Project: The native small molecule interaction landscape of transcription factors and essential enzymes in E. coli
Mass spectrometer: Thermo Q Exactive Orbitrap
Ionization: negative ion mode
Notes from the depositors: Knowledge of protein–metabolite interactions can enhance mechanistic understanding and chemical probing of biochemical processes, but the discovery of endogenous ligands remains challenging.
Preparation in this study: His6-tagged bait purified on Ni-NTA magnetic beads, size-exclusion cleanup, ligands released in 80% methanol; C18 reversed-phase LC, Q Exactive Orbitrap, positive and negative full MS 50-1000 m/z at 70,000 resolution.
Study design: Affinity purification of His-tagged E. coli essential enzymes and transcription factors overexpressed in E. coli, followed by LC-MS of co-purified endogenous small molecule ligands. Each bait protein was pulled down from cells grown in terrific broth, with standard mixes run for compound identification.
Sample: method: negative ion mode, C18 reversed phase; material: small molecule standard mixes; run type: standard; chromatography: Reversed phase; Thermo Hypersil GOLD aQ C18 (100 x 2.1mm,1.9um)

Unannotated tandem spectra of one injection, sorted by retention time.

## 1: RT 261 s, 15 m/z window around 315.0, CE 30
[313.24, 6],[313.17, 6]
[313.14, 7],[312.17, 23]
[311.17, 100],[278.92, 11]
[264.90, 12],[255.20, 5]
[242.15, 9],[241.14, 8]
[240.14, 30],[237.09, 11]
[236.90, 16],[220.93, 8]
[217.07, 12],[212.14, 42]
[210.13, 8],[191.95, 8]
[185.08, 12],[184.11, 10]
[184.02, 10],[183.01, 60]
[180.97, 7],[174.95, 17]
[170.06, 48],[160.98, 6]
[150.95, 12],[146.96, 33]
[142.06, 38],[118.97, 8]
[116.05, 28],[112.00, 35]
[96.96, 20],[71.05, 14]
[61.99, 8],[60.01, 22]

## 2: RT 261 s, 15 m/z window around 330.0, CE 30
[329.13, 4],[328.13, 16]
[327.31, 3],[327.13, 79]
[326.19, 13],[325.18, 57]
[306.92, 5],[306.39, 3]
[293.14, 13],[290.97, 3]
[290.94, 6],[278.92, 6]
[271.31, 4],[264.94, 4]
[263.94, 4],[262.94, 6]
[243.34, 3],[228.04, 4]
[215.13, 5],[199.03, 4]
[195.06, 5],[184.02, 3]
[183.01, 33],[151.01, 5]
[150.02, 7],[149.02, 100]
[148.01, 83],[146.96, 6]
[146.06, 3],[140.41, 3]
[139.14, 3],[117.04, 5]
[91.76, 4],[89.63, 3]
[83.89, 3],[57.97, 4]

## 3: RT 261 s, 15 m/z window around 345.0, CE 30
[341.23, 6],[341.20, 5]
[340.20, 26],[339.20, 100]
[334.91, 10],[322.89, 5]
[310.92, 7],[308.91, 5]
[306.91, 10],[290.94, 5]
[282.93, 5],[280.92, 5]
[278.92, 13],[277.14, 5]
[266.93, 7],[262.94, 5]
[250.92, 7],[248.92, 4]
[238.94, 4],[220.93, 6]
[216.01, 5],[210.07, 6]
[184.02, 10],[183.01, 68]
[180.96, 5],[174.96, 4]
[170.06, 5],[156.01, 9]
[149.02, 14],[146.96, 7]
[142.06, 5],[134.04, 6]
[130.98, 4],[87.01, 4]
[79.98, 4],[57.03, 4]

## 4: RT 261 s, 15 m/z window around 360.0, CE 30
[336.91, 16],[334.91, 82]
[328.14, 14],[326.90, 32]
[322.89, 17],[306.91, 80]
[294.90, 20],[290.94, 17]
[280.92, 21],[279.92, 14]
[278.92, 76],[266.93, 17]
[266.90, 20],[264.90, 19]
[262.94, 22],[250.92, 19]
[242.15, 18],[236.91, 22]
[234.94, 19],[220.93, 27]
[216.97, 20],[212.14, 23]
[206.95, 31],[204.95, 42]
[196.94, 17],[183.01, 27]
[176.96, 17],[174.95, 55]
[149.02, 22],[148.01, 16]
[146.96, 100],[132.98, 26]
[130.98, 32],[118.96, 23]
[104.98, 15],[102.99, 32]

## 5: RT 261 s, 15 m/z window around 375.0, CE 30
[375.18, 3],[374.19, 12]
[373.18, 38],[212.06, 3]
[211.07, 13],[210.07, 100]
[195.05, 4],[163.11, 2]

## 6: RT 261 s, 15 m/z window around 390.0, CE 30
[387.15, 19],[378.88, 12]
[363.09, 16],[350.89, 18]
[294.90, 20],[276.92, 13]
[266.90, 14],[262.94, 11]
[260.94, 31],[248.92, 18]
[245.11, 41],[244.11, 19]
[243.11, 50],[232.95, 57]
[231.09, 59],[220.93, 17]
[217.11, 19],[216.12, 14]
[215.11, 70],[204.95, 29]
[188.12, 13],[187.12, 49]
[174.95, 78],[161.02, 82]
[160.98, 14],[158.98, 14]
[146.96, 100],[136.93, 13]
[134.04, 11],[132.98, 83]
[131.98, 11],[130.98, 48]
[127.11, 10],[118.96, 53]
[104.99, 20],[102.99, 37]

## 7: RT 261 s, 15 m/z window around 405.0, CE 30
[349.18, 10],[348.18, 43]
[322.16, 4],[306.13, 9]
[288.94, 5],[276.92, 13]
[264.08, 15],[260.09, 6]
[259.09, 66],[248.92, 16]
[242.16, 5],[236.09, 7]
[232.27, 4],[231.09, 16]
[229.08, 22],[227.06, 13]
[220.93, 9],[211.08, 13]
[210.07, 94],[206.95, 4]
[204.95, 6],[202.50, 4]
[174.96, 41],[160.98, 10]
[158.98, 6],[146.96, 100]
[134.04, 5],[132.98, 6]
[130.98, 15],[127.11, 6]
[118.96, 22],[102.99, 6]
[87.01, 15],[85.03, 21]
[83.37, 3],[59.01, 34]

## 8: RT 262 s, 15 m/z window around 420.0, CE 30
[417.21, 3],[394.87, 5]
[368.88, 3],[366.88, 9]
[356.89, 4],[327.11, 3]
[326.11, 13],[322.89, 4]
[314.11, 3],[308.91, 3]
[304.91, 11],[296.10, 3]
[289.05, 5],[288.94, 7]
[286.14, 3],[276.92, 11]
[248.92, 7],[242.15, 8]
[220.93, 8],[212.14, 15]
[210.07, 11],[193.13, 9]
[175.96, 4],[174.96, 95]
[160.98, 9],[158.98, 12]
[147.96, 3],[146.96, 100]
[132.98, 8],[131.98, 3]
[130.98, 22],[118.96, 11]
[102.99, 4],[69.03, 4]
[61.99, 3],[59.01, 3]

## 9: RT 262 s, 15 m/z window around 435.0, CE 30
[434.87, 5],[410.85, 7]
[408.89, 3],[392.90, 3]
[382.86, 9],[372.87, 3]
[364.90, 3],[354.86, 5]
[352.89, 3],[351.07, 3]
[350.89, 3],[338.87, 3]
[336.91, 4],[326.87, 4]
[322.89, 3],[310.87, 5]
[304.92, 17],[294.90, 4]
[290.94, 3],[282.03, 3]
[280.90, 4],[264.90, 5]
[236.91, 5],[225.85, 3]
[222.99, 3],[210.07, 4]
[183.01, 3],[180.96, 14]
[174.96, 100],[147.96, 3]
[146.96, 100],[132.98, 3]
[130.98, 3],[121.03, 4]
[118.97, 11],[57.03, 5]

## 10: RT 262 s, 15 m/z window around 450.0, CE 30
[440.44, 15],[424.86, 19]
[352.89, 19],[278.92, 18]
[264.90, 41],[250.92, 15]
[236.90, 19],[221.27, 14]
[210.07, 14],[196.94, 50]
[174.96, 87],[146.96, 100]
[130.98, 25],[126.49, 15]
[118.97, 25],[115.77, 13]
[111.57, 14],[111.56, 17]
[99.04, 13],[93.57, 14]
[91.93, 14],[87.01, 18]
[86.00, 14],[83.29, 13]
[79.79, 13],[57.03, 17]

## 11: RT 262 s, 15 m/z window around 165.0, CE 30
[160.98, 3],[159.10, 4]
[154.95, 3],[152.97, 3]
[150.94, 3],[146.96, 34]
[138.93, 4],[136.93, 10]
[134.96, 2],[133.98, 2]
[132.98, 87],[131.98, 10]
[130.98, 61],[122.96, 2]
[118.96, 82],[113.10, 6]
[104.99, 35],[103.99, 7]
[102.99, 57],[90.97, 8]
[86.99, 5],[68.99, 100]

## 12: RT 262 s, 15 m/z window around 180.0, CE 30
[174.96, 6],[154.95, 3]
[150.95, 3],[147.96, 2]
[146.96, 100],[118.96, 56]

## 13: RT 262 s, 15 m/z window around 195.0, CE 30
[194.08, 3],[189.09, 4]
[188.97, 5],[182.98, 3]
[180.97, 4],[178.93, 10]
[172.96, 3],[168.96, 12]
[168.95, 10],[167.07, 14]
[166.07, 100],[161.98, 2]
[161.01, 3],[160.98, 12]
[155.11, 2],[154.95, 4]
[150.94, 8],[135.04, 3]
[132.98, 3],[125.10, 2]
[118.96, 5],[100.99, 2]
[61.99, 12],[59.01, 3]
[58.99, 2],[57.03, 2]

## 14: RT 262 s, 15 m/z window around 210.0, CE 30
[208.96, 6],[208.10, 5]
[207.14, 4],[207.01, 5]
[204.03, 10],[197.99, 8]
[196.94, 5],[188.97, 7]
[182.96, 18],[181.97, 17]
[180.96, 100],[176.96, 3]
[174.99, 3],[172.00, 3]
[171.02, 2],[169.16, 3]
[166.06, 5],[162.95, 11]
[160.98, 6],[154.97, 3]
[153.97, 2],[152.97, 17]
[144.01, 18],[136.97, 2]
[136.96, 2],[135.96, 2]
[134.96, 9],[134.01, 3]
[130.98, 3],[118.96, 5]
[102.99, 4],[57.03, 2]

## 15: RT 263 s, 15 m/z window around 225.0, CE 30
[224.94, 9],[204.95, 9]
[202.99, 8],[198.94, 6]
[198.04, 6],[197.94, 6]
[196.98, 5],[196.94, 100]
[195.98, 6],[194.98, 24]
[190.97, 6],[189.97, 7]
[188.97, 22],[181.97, 4]
[180.96, 18],[179.02, 4]
[178.93, 25],[176.96, 13]
[174.99, 5],[168.95, 7]
[166.99, 10],[166.07, 5]
[160.98, 5],[158.98, 5]
[152.97, 5],[150.94, 4]
[148.98, 4],[146.96, 4]
[132.98, 7],[130.98, 15]
[118.96, 7],[117.00, 4]
[102.99, 14],[94.98, 4]
[89.01, 6],[74.99, 6]

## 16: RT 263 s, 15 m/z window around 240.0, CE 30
[238.95, 6],[218.97, 49]
[217.97, 23],[216.97, 77]
[212.14, 6],[210.96, 23]
[206.95, 7],[204.95, 37]
[202.99, 7],[196.94, 44]
[192.93, 7],[190.97, 35]
[189.97, 11],[188.97, 44]
[178.95, 8],[178.93, 11]
[176.96, 22],[174.99, 7]
[174.95, 14],[168.95, 8]
[162.98, 8],[160.98, 10]
[158.98, 24],[146.96, 29]
[134.04, 7],[132.98, 21]
[131.98, 10],[130.98, 100]
[118.96, 14],[117.00, 20]
[104.99, 14],[103.99, 7]
[102.99, 93],[89.01, 16]
[87.01, 6],[74.99, 17]

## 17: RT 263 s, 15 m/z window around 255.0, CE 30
[255.23, 9],[255.20, 45]
[232.98, 7],[232.95, 30]
[231.99, 5],[230.98, 16]
[220.93, 11],[214.99, 10]
[206.95, 6],[204.95, 17]
[202.99, 11],[190.97, 5]
[188.97, 14],[176.96, 6]
[174.99, 8],[174.96, 23]
[160.98, 11],[158.98, 18]
[148.95, 6],[146.96, 42]
[145.00, 8],[132.98, 21]
[131.98, 12],[130.98, 100]
[122.95, 8],[120.95, 19]
[119.05, 6],[119.00, 8]
[118.96, 14],[118.00, 5]
[117.00, 40],[104.98, 14]
[103.99, 10],[102.99, 76]
[89.01, 9],[74.99, 7]

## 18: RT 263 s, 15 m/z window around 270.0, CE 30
[248.92, 3],[233.15, 12]
[220.93, 4],[205.16, 4]
[174.95, 7],[160.98, 3]
[158.98, 6],[147.01, 15]
[146.96, 14],[135.04, 4]
[134.04, 100],[132.98, 5]
[130.98, 9],[129.13, 4]
[127.11, 63],[121.03, 41]
[118.96, 5],[107.05, 5]
[102.99, 3],[75.02, 2]

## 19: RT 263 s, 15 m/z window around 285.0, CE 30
[279.15, 3],[278.15, 16]
[276.92, 3],[248.92, 6]
[243.16, 10],[242.15, 67]
[234.94, 2],[220.93, 5]
[213.15, 13],[212.14, 96]
[197.12, 4],[192.93, 3]
[175.96, 3],[174.95, 77]
[173.62, 3],[164.92, 3]
[160.98, 13],[158.98, 18]
[147.96, 3],[146.96, 100]
[136.93, 3],[135.04, 16]
[134.04, 18],[132.98, 22]
[131.98, 6],[130.98, 40]
[128.11, 11],[127.11, 9]
[122.03, 6],[121.03, 10]
[118.97, 19],[114.99, 3]
[104.99, 3],[102.99, 16]
[91.76, 3],[61.99, 4]

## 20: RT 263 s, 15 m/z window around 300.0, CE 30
[297.15, 4],[268.05, 2]
[253.03, 2],[248.92, 2]
[220.93, 4],[175.96, 2]
[174.96, 85],[147.96, 3]
[146.96, 100],[118.96, 17]
[61.99, 3]

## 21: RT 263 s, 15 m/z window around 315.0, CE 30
[313.24, 9],[313.17, 6]
[313.14, 5],[312.17, 16]
[311.17, 100],[306.91, 7]
[278.92, 9],[264.90, 9]
[255.20, 9],[240.14, 7]
[237.09, 11],[236.91, 17]
[222.99, 9],[222.07, 7]
[221.93, 6],[220.93, 11]
[212.14, 13],[196.94, 5]
[191.95, 7],[188.97, 6]
[184.02, 7],[183.01, 71]
[180.96, 5],[178.95, 7]
[174.95, 17],[170.06, 39]
[150.95, 14],[146.96, 38]
[142.06, 36],[122.96, 5]
[118.96, 9],[116.05, 33]
[112.00, 32],[96.96, 20]
[61.99, 10],[60.01, 17]

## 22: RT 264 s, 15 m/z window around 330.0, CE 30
[329.13, 4],[328.13, 18]
[327.31, 4],[327.13, 93]
[326.19, 13],[325.18, 51]
[318.93, 5],[301.37, 3]
[293.14, 16],[290.94, 8]
[278.92, 5],[264.94, 4]
[262.94, 8],[249.00, 3]
[248.92, 4],[228.03, 5]
[227.03, 4],[215.13, 8]
[195.06, 4],[184.02, 5]
[183.01, 32],[165.30, 3]
[150.02, 6],[149.02, 100]
[148.01, 82],[146.96, 6]
[146.06, 4],[132.39, 3]
[121.03, 4],[117.04, 7]
[102.19, 3],[91.76, 5]
[72.51, 3],[67.75, 3]
[57.97, 6],[50.99, 3]

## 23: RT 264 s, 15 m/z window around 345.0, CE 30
[342.24, 4],[341.23, 9]
[341.20, 5],[340.20, 20]
[339.20, 100],[334.91, 7]
[318.93, 4],[310.92, 11]
[306.91, 14],[290.94, 5]
[282.93, 6],[280.92, 4]
[278.92, 14],[277.14, 8]
[266.93, 8],[262.94, 4]
[250.92, 9],[220.93, 11]
[216.01, 5],[210.07, 14]
[184.02, 6],[183.01, 72]
[180.96, 7],[170.06, 5]
[156.01, 11],[149.02, 15]
[148.01, 4],[146.96, 12]
[142.06, 6],[134.04, 9]
[130.98, 4],[127.11, 5]
[121.03, 5],[118.96, 5]
[87.01, 8],[57.03, 4]

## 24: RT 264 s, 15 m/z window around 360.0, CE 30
[350.89, 20],[336.91, 21]
[334.91, 100],[322.89, 26]
[318.93, 18],[308.91, 14]
[306.91, 94],[294.90, 26]
[290.94, 15],[280.92, 16]
[278.92, 77],[266.90, 14]
[264.90, 26],[250.92, 22]
[236.91, 25],[234.94, 27]
[222.99, 31],[222.93, 16]
[220.93, 24],[218.97, 13]
[216.97, 24],[206.95, 26]
[204.95, 44],[195.00, 41]
[188.97, 14],[187.12, 19]
[183.01, 26],[176.96, 17]
[174.96, 61],[149.02, 26]
[146.96, 98],[132.98, 50]
[130.98, 37],[118.97, 33]
[104.98, 16],[102.99, 18]

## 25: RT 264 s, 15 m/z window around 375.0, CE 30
[375.18, 2],[374.19, 11]
[373.18, 38],[334.91, 2]
[306.91, 3],[278.92, 3]
[222.99, 2],[217.11, 3]
[215.11, 3],[212.07, 5]
[211.07, 9],[210.07, 100]
[195.05, 5],[188.97, 2]
[187.12, 3],[177.04, 2]
[174.96, 3],[146.96, 6]
[130.98, 3],[102.99, 3]
[91.76, 2]

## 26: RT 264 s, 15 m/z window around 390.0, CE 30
[378.88, 10],[350.89, 11]
[322.89, 10],[294.90, 12]
[276.92, 11],[266.90, 12]
[261.94, 9],[260.94, 31]
[248.92, 15],[245.11, 59]
[244.11, 19],[243.11, 71]
[234.94, 12],[232.95, 48]
[232.09, 9],[231.09, 71]
[229.08, 13],[220.93, 15]
[217.11, 16],[216.11, 15]
[215.11, 100],[204.95, 20]
[189.12, 13],[188.12, 19]
[187.12, 65],[174.96, 54]
[161.02, 26],[146.96, 75]
[134.04, 15],[132.98, 97]
[130.98, 43],[127.11, 10]
[121.03, 17],[118.96, 56]
[104.99, 20],[102.99, 34]

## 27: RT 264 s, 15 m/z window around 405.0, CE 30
[382.58, 5],[374.75, 4]
[349.18, 9],[348.18, 33]
[306.13, 11],[276.92, 11]
[264.08, 15],[260.09, 10]
[259.09, 82],[248.92, 10]
[236.09, 7],[231.09, 20]
[229.07, 26],[227.06, 12]
[222.99, 5],[220.93, 5]
[211.08, 15],[210.07, 92]
[174.96, 30],[160.98, 7]
[158.98, 4],[146.96, 100]
[134.04, 5],[132.98, 5]
[130.98, 12],[127.11, 4]
[121.03, 5],[120.97, 4]
[118.97, 26],[92.14, 3]
[91.76, 4],[87.01, 13]
[85.03, 20],[62.24, 4]
[59.01, 39],[53.27, 3]

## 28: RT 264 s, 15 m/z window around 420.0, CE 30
[418.89, 4],[417.21, 4]
[394.88, 5],[381.11, 3]
[368.88, 4],[367.88, 3]
[366.88, 9],[356.90, 6]
[338.89, 3],[326.11, 4]
[322.89, 3],[304.91, 10]
[289.05, 3],[288.94, 5]
[278.92, 2],[276.92, 9]
[248.92, 7],[242.16, 3]
[220.93, 6],[212.14, 7]
[210.07, 6],[193.13, 8]
[175.96, 4],[174.96, 94]
[164.93, 3],[160.98, 10]
[158.98, 11],[150.95, 2]
[147.96, 2],[146.96, 100]
[132.98, 8],[131.98, 2]
[130.98, 20],[118.96, 12]
[102.99, 3],[59.01, 3]

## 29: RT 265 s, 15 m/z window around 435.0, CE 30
[434.87, 4],[410.85, 4]
[400.87, 3],[382.86, 11]
[350.89, 4],[328.88, 2]
[326.90, 3],[325.18, 4]
[310.87, 3],[304.91, 18]
[296.89, 2],[294.90, 4]
[276.92, 3],[274.96, 2]
[264.90, 4],[248.92, 2]
[236.91, 3],[220.93, 4]
[187.12, 2],[181.97, 3]
[180.96, 14],[178.95, 3]
[175.96, 4],[174.96, 100]
[158.98, 2],[147.96, 2]
[146.96, 86],[130.98, 3]
[121.03, 8],[118.96, 9]
[91.76, 4],[85.97, 2]
[59.01, 2],[57.03, 3]

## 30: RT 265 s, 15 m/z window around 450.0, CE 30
[406.31, 17],[396.22, 15]
[380.88, 28],[366.86, 22]
[339.20, 16],[336.91, 21]
[324.89, 22],[264.90, 41]
[236.91, 19],[209.32, 16]
[196.94, 52],[194.98, 32]
[182.96, 18],[180.96, 27]
[178.93, 23],[174.95, 73]
[162.27, 14],[146.96, 100]
[130.98, 40],[118.96, 32]
[99.04, 15],[97.06, 18]
[87.01, 29],[83.14, 13]
[80.08, 15],[63.37, 15]
[61.99, 14],[58.71, 12]
[58.08, 12],[57.03, 26]

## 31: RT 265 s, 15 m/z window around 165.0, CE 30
[160.98, 4],[159.10, 4]
[158.98, 2],[158.13, 6]
[154.95, 3],[152.97, 4]
[146.96, 39],[138.93, 3]
[136.93, 11],[133.98, 2]
[132.98, 97],[131.98, 12]
[130.98, 73],[122.96, 2]
[118.96, 92],[113.10, 5]
[104.99, 36],[103.99, 9]
[102.99, 67],[90.97, 10]
[86.99, 5],[68.99, 100]

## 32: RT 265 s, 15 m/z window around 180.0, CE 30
[174.96, 7],[154.95, 2]
[150.95, 3],[147.96, 2]
[146.96, 100],[118.96, 59]
[90.97, 2]

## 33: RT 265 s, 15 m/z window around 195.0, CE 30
[194.08, 7],[191.11, 7]
[190.09, 7],[189.09, 14]
[188.97, 16],[182.98, 5]
[182.96, 8],[180.97, 9]
[178.93, 18],[172.96, 7]
[170.94, 4],[169.96, 5]
[168.96, 33],[168.95, 28]
[167.07, 12],[166.07, 100]
[163.95, 5],[162.95, 4]
[161.01, 5],[160.98, 27]
[155.11, 6],[154.95, 7]
[152.97, 5],[150.94, 16]
[146.96, 5],[135.04, 9]
[132.98, 9],[128.98, 8]
[125.10, 4],[120.04, 6]
[118.96, 10],[117.24, 4]
[87.01, 5],[61.99, 36]
[59.01, 7],[58.99, 9]

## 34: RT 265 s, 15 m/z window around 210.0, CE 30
[209.10, 3],[208.96, 8]
[208.10, 28],[207.01, 3]
[204.95, 3],[204.03, 13]
[197.99, 10],[196.94, 3]
[188.97, 10],[182.96, 18]
[181.97, 20],[180.96, 100]
[176.96, 3],[174.99, 3]
[171.02, 3],[169.16, 3]
[166.07, 2],[163.96, 2]
[162.95, 10],[160.98, 5]
[153.97, 3],[152.97, 15]
[144.01, 17],[143.05, 2]
[136.97, 2],[134.96, 10]
[132.98, 2],[130.98, 3]
[127.11, 2],[118.96, 3]
[117.00, 3],[102.99, 3]

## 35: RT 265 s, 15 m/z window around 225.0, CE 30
[224.94, 11],[221.15, 5]
[219.03, 4],[216.97, 5]
[204.95, 9],[202.99, 9]
[198.94, 5],[197.94, 6]
[196.98, 5],[196.94, 100]
[195.98, 5],[194.98, 30]
[190.97, 6],[189.97, 10]
[188.97, 28],[182.96, 5]
[180.96, 21],[179.02, 6]
[178.93, 29],[176.96, 11]
[174.99, 9],[168.95, 6]
[166.99, 10],[162.98, 5]
[160.98, 11],[158.98, 5]
[152.97, 3],[148.98, 4]
[146.96, 5],[132.98, 7]
[130.98, 18],[118.96, 6]
[102.99, 17],[89.01, 5]
[74.99, 5],[57.03, 3]

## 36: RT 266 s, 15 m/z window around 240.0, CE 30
[238.95, 7],[218.97, 45]
[217.97, 23],[216.97, 79]
[215.11, 8],[210.96, 23]
[204.95, 32],[202.99, 6]
[196.94, 38],[192.93, 6]
[190.97, 31],[189.97, 12]
[188.97, 45],[187.12, 6]
[179.02, 5],[178.93, 9]
[176.96, 18],[174.96, 14]
[162.98, 6],[160.98, 12]
[158.98, 25],[146.96, 24]
[134.04, 7],[132.98, 17]
[131.98, 12],[130.98, 100]
[122.95, 5],[120.95, 6]
[118.96, 10],[117.00, 16]
[104.99, 12],[103.99, 10]
[102.99, 71],[89.01, 13]
[87.01, 7],[74.99, 13]

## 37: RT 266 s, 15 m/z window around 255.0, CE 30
[255.23, 6],[255.20, 16]
[232.98, 8],[232.95, 27]
[231.99, 4],[230.98, 13]
[220.93, 10],[216.97, 5]
[214.99, 8],[204.95, 16]
[202.99, 8],[192.93, 5]
[190.97, 6],[188.97, 13]
[176.96, 6],[174.99, 8]
[174.95, 25],[160.98, 11]
[158.98, 18],[148.95, 5]
[146.96, 38],[145.00, 8]
[132.98, 21],[131.98, 11]
[130.98, 100],[122.95, 7]
[120.95, 15],[118.96, 13]
[118.00, 5],[117.00, 38]
[104.98, 12],[103.99, 9]
[102.99, 75],[92.96, 7]
[89.01, 10],[74.99, 6]

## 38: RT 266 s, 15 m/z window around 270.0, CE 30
[233.15, 8],[205.16, 5]
[174.96, 6],[160.98, 2]
[158.98, 3],[147.01, 16]
[146.96, 8],[135.04, 3]
[134.04, 100],[132.98, 4]
[130.98, 8],[129.13, 2]
[127.11, 55],[121.03, 41]
[118.97, 2],[117.00, 2]
[107.05, 6],[102.99, 2]

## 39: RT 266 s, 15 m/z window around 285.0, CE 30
[279.15, 4],[278.15, 19]
[276.92, 4],[273.42, 3]
[257.50, 2],[248.92, 4]
[243.16, 6],[242.15, 31]
[234.16, 3],[220.93, 4]
[213.15, 6],[212.14, 35]
[192.93, 2],[174.95, 74]
[160.98, 14],[159.98, 2]
[158.98, 20],[146.96, 100]
[135.04, 19],[134.04, 22]
[132.98, 22],[131.98, 7]
[130.98, 43],[128.12, 14]
[127.11, 14],[122.03, 8]
[121.03, 14],[118.96, 17]
[114.99, 4],[106.96, 2]
[104.98, 2],[103.99, 2]
[102.99, 10],[86.99, 4]
[61.99, 4]

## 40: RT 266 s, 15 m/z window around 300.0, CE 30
[297.15, 3],[220.93, 3]
[183.01, 2],[175.96, 2]
[174.96, 73],[147.96, 2]
[146.96, 100],[118.96, 16]
[61.99, 2]
